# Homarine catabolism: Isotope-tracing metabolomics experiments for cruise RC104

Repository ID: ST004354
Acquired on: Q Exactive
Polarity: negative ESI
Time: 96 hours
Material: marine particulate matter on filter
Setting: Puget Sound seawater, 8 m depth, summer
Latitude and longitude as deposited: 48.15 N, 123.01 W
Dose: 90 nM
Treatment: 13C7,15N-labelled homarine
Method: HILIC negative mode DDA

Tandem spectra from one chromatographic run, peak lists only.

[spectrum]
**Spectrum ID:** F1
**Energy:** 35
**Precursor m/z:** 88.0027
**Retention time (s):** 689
mz	int [%]
51.9043	11
69.7456	10
72.7978	12
88.0027	100

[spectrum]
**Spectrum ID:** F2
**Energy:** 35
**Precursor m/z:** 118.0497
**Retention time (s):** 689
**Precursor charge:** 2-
mz	int [%]
51.8314	9
61.2041	10
63.7736	9
64.0180	22
65.0133	14
66.4507	10
70.7558	9
72.0078	49
72.3037	8
74.0235	100
74.0315	15
75.5564	9
75.6109	9
77.0133	13
86.8030	9
91.0289	9
93.9595	16
94.9558	13
94.9967	9
103.3874	9
104.4627	9
118.0498	38
124.8526	9
130.2180	11
136.9999	10
160.8580	8
180.4570	9
219.9540	35

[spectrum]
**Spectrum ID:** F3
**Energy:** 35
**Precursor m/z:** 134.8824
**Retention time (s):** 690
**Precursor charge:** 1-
mz	int [%]
75.0075	2
99.9246	3
134.8825	100

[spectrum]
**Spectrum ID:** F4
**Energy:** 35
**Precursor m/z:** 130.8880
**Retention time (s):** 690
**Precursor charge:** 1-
mz	int [%]
130.8882	100

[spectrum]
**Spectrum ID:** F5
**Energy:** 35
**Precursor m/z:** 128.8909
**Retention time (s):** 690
mz	int [%]
128.8910	100

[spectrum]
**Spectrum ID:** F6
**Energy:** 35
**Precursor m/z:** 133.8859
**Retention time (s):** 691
mz	int [%]
65.0133	1
65.9972	1
75.9933	1
99.9244	1
107.0239	1
133.8859	100

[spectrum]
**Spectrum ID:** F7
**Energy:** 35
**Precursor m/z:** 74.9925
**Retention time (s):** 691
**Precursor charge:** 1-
mz	int [%]
74.9925	100

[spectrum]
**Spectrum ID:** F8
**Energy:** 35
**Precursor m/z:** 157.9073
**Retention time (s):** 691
mz	int [%]
61.9871	100
157.9073	71

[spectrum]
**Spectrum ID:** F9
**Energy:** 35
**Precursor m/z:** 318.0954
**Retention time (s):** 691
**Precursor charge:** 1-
mz	int [%]
60.9918	15
78.9578	37
96.9683	5
124.9996	17
128.8910	16
129.8920	4
130.8882	14
132.8853	13
134.8822	4
146.8661	3
152.9949	14
153.8346	3
171.0056	100
181.0260	6
182.0581	6
197.0213	21
219.0827	6
219.0957	9
222.8129	4
224.8112	8
226.0475	4
246.8702	7
256.0959	5
299.8958	4
302.0183	3
302.0351	3

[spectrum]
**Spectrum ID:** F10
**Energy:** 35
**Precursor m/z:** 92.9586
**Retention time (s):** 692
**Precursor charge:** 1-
mz	int [%]
65.0134	6
73.0102	7
92.9586	100

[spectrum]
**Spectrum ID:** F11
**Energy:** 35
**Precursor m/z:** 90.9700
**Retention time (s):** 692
mz	int [%]
50.0024	2
59.9660	1
64.0179	1
74.9895	7
75.9609	1
88.0572	1
90.9701	100

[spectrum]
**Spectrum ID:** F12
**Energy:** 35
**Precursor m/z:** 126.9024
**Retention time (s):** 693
mz	int [%]
64.0671	2
79.9561	3
126.9025	100

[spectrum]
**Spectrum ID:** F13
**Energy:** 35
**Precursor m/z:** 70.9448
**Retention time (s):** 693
mz	int [%]
50.6007	6
57.0666	6
66.0844	6
70.9448	100

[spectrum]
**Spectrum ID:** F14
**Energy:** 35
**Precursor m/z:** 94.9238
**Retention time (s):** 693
mz	int [%]
76.9688	100

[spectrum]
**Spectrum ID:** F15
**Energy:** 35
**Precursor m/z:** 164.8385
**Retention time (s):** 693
mz	int [%]
75.0075	1
82.0397	1
90.9699	1
121.0284	7
149.0084	1
153.9710	1
164.8355	100

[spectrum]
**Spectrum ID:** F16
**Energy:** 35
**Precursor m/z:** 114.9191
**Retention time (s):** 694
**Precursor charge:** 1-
mz	int [%]
59.0126	4
71.0126	82
71.0490	5
73.0395	3
74.9925	7
114.9192	100

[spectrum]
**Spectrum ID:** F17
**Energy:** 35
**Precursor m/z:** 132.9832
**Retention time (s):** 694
mz	int [%]
65.0133	1
74.9925	9
93.0000	3
106.0400	1
132.9832	100

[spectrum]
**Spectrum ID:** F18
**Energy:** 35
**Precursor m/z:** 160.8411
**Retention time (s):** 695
mz	int [%]
80.9156	1
160.8412	100

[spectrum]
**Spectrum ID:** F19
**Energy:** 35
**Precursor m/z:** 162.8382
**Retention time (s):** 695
mz	int [%]
162.8382	100

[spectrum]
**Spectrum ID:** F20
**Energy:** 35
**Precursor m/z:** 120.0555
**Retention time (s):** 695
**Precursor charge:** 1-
mz	int [%]
61.9871	58
65.0132	4
79.0290	5
79.9560	7
120.0555	100

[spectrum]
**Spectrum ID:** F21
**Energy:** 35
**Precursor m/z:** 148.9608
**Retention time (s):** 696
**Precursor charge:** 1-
mz	int [%]
74.9925	57
75.9933	2
148.9608	100

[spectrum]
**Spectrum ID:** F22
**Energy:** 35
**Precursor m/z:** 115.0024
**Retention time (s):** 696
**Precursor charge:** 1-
mz	int [%]
59.0126	7
71.0126	100
71.0490	10
73.0394	3
74.9926	16
115.0022	6

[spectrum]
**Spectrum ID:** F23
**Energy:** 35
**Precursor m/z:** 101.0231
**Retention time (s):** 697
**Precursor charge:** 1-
mz	int [%]
56.9945	15
57.0334	19
58.0286	16
63.8847	9
74.9925	100
79.9225	10
81.9213	8
101.0232	34

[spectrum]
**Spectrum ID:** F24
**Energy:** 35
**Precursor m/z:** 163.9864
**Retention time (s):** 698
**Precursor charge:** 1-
mz	int [%]
90.9701	3
94.9796	25
121.0283	8
124.0064	5
152.9704	100

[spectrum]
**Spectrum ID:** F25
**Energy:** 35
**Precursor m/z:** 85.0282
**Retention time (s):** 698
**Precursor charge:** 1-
mz	int [%]
68.9551	24
85.0282	100

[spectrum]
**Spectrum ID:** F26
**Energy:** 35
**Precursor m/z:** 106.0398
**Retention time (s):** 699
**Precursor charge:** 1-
mz	int [%]
59.9953	2
64.0180	10
65.0133	15
79.0289	1
103.9189	1
106.0398	100

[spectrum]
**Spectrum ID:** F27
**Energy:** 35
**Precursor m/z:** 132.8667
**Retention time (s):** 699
mz	int [%]
65.0132	2
74.9925	29
91.0288	3
93.0001	5
106.0397	3
132.8667	100

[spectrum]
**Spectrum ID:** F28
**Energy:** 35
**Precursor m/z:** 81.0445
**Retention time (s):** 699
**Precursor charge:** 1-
mz	int [%]
65.0133	18
81.0445	100

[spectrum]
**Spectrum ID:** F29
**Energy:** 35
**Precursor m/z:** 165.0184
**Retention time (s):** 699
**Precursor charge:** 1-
mz	int [%]
75.0075	12
82.0399	7
90.9701	18
94.9796	7
121.0284	100
149.0086	10
153.9711	19
154.9675	4
165.0187	13

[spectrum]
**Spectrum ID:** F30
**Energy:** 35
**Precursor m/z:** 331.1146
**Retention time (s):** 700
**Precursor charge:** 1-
mz	int [%]
73.0282	23
75.0075	100
78.9579	29
113.0291	19
123.0915	27
124.0064	27
137.0707	19
140.8391	23
151.0865	22
153.1021	39
163.0867	50
181.0974	38
193.0978	31
210.1008	27
211.1087	35
225.1241	52
230.9670	22
239.1036	45
243.1349	48
247.7508	19
248.9657	24
264.9426	32
265.9408	21
269.1148	67
287.1245	38
302.0237	20
304.9352	34
322.9336	70

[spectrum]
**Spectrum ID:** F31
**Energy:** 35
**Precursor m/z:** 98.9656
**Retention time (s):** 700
mz	int [%]
60.9918	100
64.0595	65
75.0561	65
84.9544	71

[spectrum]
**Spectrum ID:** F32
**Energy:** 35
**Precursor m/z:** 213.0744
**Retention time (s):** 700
mz	int [%]
63.9612	10
64.9690	22
65.9683	2
66.9648	1
92.0493	3
93.0526	4
136.0428	3
137.0462	2
141.0005	3
142.0041	5
146.0966	1
147.0997	8
148.1122	1
149.1154	12
156.0114	2
157.0151	2
213.0779	100

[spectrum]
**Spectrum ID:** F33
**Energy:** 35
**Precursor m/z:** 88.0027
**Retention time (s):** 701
mz	int [%]
55.0395	9
58.1246	8
59.5326	8
61.8337	8
62.6956	9
64.4304	9
69.4865	8
76.6700	8
88.0028	100

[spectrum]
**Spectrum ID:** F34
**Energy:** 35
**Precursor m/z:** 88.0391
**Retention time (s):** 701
mz	int [%]
57.2186	2
57.5435	2
58.3728	2
60.1822	2
79.6650	2
88.0391	100

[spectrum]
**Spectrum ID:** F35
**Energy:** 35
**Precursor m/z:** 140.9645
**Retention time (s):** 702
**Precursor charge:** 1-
mz	int [%]
63.9611	6
74.9926	100

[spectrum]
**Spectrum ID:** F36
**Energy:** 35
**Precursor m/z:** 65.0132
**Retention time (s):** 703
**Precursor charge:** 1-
mz	int [%]
57.0093	1
65.0133	100

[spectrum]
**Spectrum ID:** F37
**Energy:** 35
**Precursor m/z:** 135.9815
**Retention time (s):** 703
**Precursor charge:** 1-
mz	int [%]
61.9871	6
75.9934	6
76.9901	7
77.9642	6
96.0316	8
109.0394	4
118.0400	5
133.9840	8
135.9816	100

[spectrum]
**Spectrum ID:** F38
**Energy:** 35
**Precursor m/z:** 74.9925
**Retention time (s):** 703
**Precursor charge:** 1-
mz	int [%]
74.9926	100

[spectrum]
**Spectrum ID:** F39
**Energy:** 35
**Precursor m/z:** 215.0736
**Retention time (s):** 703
mz	int [%]
64.9691	1
65.9570	13
66.9648	21
74.9926	2
78.9176	1
81.9520	1
92.0494	3
93.0527	4
114.9352	1
132.9833	2
138.0385	3
139.0418	2
142.9962	3
143.9998	5
144.0080	6
147.0998	9
148.9609	10
149.1155	14
151.1222	1
158.0072	1
159.0107	2
172.0030	1
174.9404	2
191.9750	1
192.9511	2
192.9716	1
215.0736	100

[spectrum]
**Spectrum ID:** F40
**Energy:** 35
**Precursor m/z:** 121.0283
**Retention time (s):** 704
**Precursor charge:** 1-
mz	int [%]
61.9871	10
65.9974	20
76.0385	8
92.9587	10
93.0333	20
94.9919	14
121.0282	100

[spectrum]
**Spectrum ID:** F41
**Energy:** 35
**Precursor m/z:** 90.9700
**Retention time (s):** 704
mz	int [%]
50.0024	3
74.9895	7
75.9721	1
85.0617	1
90.9701	100

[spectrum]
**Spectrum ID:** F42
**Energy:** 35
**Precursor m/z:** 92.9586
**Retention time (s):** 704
mz	int [%]
62.0530	3
65.0133	24
65.0384	5
65.0457	3
65.9390	3
65.9973	11
66.0086	3
66.0166	4
70.0959	3
73.0103	19
74.9895	8
79.9348	3
90.9702	11
91.1294	3
92.9587	100

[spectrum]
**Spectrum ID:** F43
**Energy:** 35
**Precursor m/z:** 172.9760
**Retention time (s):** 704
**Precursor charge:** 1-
mz	int [%]
65.0133	6
74.9926	47
87.0076	3
90.9700	14
91.0289	5
111.0440	6
111.0802	7
119.0240	4
129.0546	19
132.0558	12
132.9833	100
133.9840	3
146.0349	5
146.0715	4
154.9465	43
172.9760	87

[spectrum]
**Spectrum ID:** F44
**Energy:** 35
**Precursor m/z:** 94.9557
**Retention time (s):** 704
mz	int [%]
76.9688	100

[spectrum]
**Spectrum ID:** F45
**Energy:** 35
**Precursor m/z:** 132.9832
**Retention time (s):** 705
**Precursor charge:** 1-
mz	int [%]
74.9926	8
93.0001	2
132.9832	100

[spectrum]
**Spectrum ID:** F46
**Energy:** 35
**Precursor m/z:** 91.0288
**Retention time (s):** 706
mz	int [%]
50.0024	33
59.9661	16
74.9895	100
91.0290	97

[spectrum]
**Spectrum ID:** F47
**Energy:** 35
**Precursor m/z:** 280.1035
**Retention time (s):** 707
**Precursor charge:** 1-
mz	int [%]
59.0126	11
59.0142	4
60.9378	4
71.0127	11
72.9919	47
91.0389	4
98.0234	4
100.1173	4
114.0549	100
116.0341	13
132.0655	54
144.0656	74
147.0289	68
158.0082	4
158.1535	4
159.1466	4
187.7984	4
188.0558	14
190.0716	15
208.0824	53
229.8988	4
250.1772	4
253.9394	5
253.9611	4
262.0930	27
280.1036	56

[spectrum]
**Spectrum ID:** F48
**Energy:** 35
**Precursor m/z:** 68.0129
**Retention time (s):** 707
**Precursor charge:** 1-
mz	int [%]
50.0024	35
51.9387	1
65.9973	3
68.0129	100

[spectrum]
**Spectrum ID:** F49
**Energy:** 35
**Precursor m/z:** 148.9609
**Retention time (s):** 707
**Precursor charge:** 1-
mz	int [%]
74.9926	56
148.9609	100

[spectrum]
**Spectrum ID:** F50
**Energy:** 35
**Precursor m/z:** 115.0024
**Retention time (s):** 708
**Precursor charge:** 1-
mz	int [%]
59.0126	5
71.0126	100
71.0489	10
73.0395	8
74.9926	18
97.9300	3
115.0021	6

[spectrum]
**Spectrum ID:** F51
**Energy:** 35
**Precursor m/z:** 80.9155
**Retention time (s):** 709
mz	int [%]
64.0181	1
65.0133	4
80.9156	100
